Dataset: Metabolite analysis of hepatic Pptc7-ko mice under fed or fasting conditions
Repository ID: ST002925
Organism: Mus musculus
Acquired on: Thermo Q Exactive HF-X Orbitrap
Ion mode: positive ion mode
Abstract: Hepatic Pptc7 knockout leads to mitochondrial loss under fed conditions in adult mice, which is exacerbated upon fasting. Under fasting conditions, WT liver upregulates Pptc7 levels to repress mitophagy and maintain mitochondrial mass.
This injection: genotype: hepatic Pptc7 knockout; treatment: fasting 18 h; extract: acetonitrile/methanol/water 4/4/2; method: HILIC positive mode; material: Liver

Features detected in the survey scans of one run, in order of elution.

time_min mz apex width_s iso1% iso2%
12.65 186.052 2.8e5 3 - -
12.66 314.074 2.6e6 4 11 -
12.66 225.207 6.2e5 97 11 -
12.66 336.056 5.7e5 4 - -
12.67 111.056 4.5e5 9 - -
12.67 288.290 3.1e5 417 - -
12.67 680.480 2.8e5 66 - -
12.69 160.001 9.6e5 7 - -
12.69 241.129 3.2e5 6 - -
12.70 104.107 3.1e6 57 - -
12.70 79.990 1.3e6 15 2 -
12.70 138.058 6.9e5 7 - -
12.70 90.092 3.9e5 12 - -
12.73 124.087 6.7e5 278 - -
12.75 86.909 5.9e5 10 - -
12.76 111.092 3.2e5 305 - -
12.88 120.048 3.8e5 14 - -
12.90 106.087 9.1e5 250 - -
12.91 162.112 1.8e6 93 - -
12.91 185.990 1.2e6 5 - -
12.91 205.035 7.7e5 4 - -
12.91 283.045 7.2e5 3 - -
12.91 721.507 4.6e5 81 49 -
12.91 201.964 4.0e5 5 - -
12.91 305.027 4.0e5 3 - -
12.91 230.248 3.7e5 201 17 -
12.91 179.982 3.4e5 4 - -
12.91 116.107 3.4e5 42 8 -
12.97 120.081 2.9e5 41 - -
13.04 95.061 2.5e6 20 5 -
13.05 169.986 1.5e6 3 - -
13.05 185.960 7.5e5 3 - -
13.05 191.040 5.1e5 3 - -
13.05 201.934 3.4e5 3 - -
13.05 780.551 3.3e5 4 - -
13.05 228.022 2.9e5 3 - -
13.08 156.042 1.7e6 8 - -
13.10 111.056 6.3e5 113 - -
13.15 169.986 7.0e5 3 - -
13.15 185.960 3.7e5 3 - -
13.15 191.040 2.9e5 3 - -
13.22 425.044 6.1e5 9 14 5
13.22 170.092 4.5e5 70 8 -
13.23 118.123 4.8e5 122 - -
13.24 170.058 4.9e5 6 - -
13.31 74.061 4.3e5 109 - -
13.35 144.982 1.0e6 377 - -
13.35 146.980 4.7e5 344 - -
13.41 110.072 1.4e6 113 - -
13.41 196.073 5.4e5 6 - -
13.41 116.107 3.1e5 50 - -
13.47 404.175 4.1e5 9 20 -
13.48 249.063 9.6e5 7 9 -
13.60 100.087 3.1e6 110 - -
13.63 108.056 4.3e5 123 - -
13.69 204.123 5.8e5 163 11 -
13.69 210.089 4.2e5 12 - -
13.71 101.071 5.3e5 99 - -
13.72 88.076 3.4e6 378 - -
13.72 69.045 3.6e5 105 - -
13.77 146.129 5.5e5 20 7 -
13.77 130.159 3.1e5 339 - -
13.83 685.436 5.3e5 192 - -
13.90 233.150 2.9e6 5 10 -
13.90 144.102 4.5e5 6 9 -
13.91 194.058 5.9e5 7 7 -
14.00 345.078 3.9e5 8 12 -
14.14 90.092 4.4e5 84 - -
14.17 246.156 4.1e5 7 11 -
14.28 439.987 3.2e5 6 17 -
14.29 102.092 2.7e6 9 5 -
14.29 284.032 2.0e6 6 5 3
14.29 222.029 1.2e6 6 5 7
14.29 367.139 1.0e6 5 10 -
14.29 262.051 9.6e5 6 - -
14.29 389.121 7.6e5 5 13 -
14.29 362.010 7.2e5 6 10 -
14.29 228.037 3.2e5 8 - -
14.30 120.102 1.4e6 8 6 2
14.30 86.097 3.9e5 15 7 -
14.32 780.551 5.3e5 4 - -
14.32 134.118 4.5e5 189 - -
14.32 101.071 4.5e5 116 - -
14.33 118.123 4.2e5 5 - -
14.46 318.202 3.9e5 6 15 -
14.57 250.093 5.3e5 19 - -
14.57 298.097 5.0e5 20 12 -
14.61 118.123 4.4e5 174 - -
14.71 780.552 3.3e5 6 46 29
14.87 375.224 7.8e5 7 17 -
15.08 218.150 1.2e6 7 11 -
15.11 232.140 9.7e5 6 8 -
15.20 132.077 8.0e5 216 - -
15.20 126.022 6.0e5 149 - -
15.33 484.277 9.6e5 13 23 -
15.33 242.642 9.0e5 13 25 -
15.39 357.123 4.7e5 16 16 5
15.46 177.123 1.4e6 35 8 -
15.75 69.045 3.7e5 180 - -
16.17 189.135 1.9e6 14 7 -
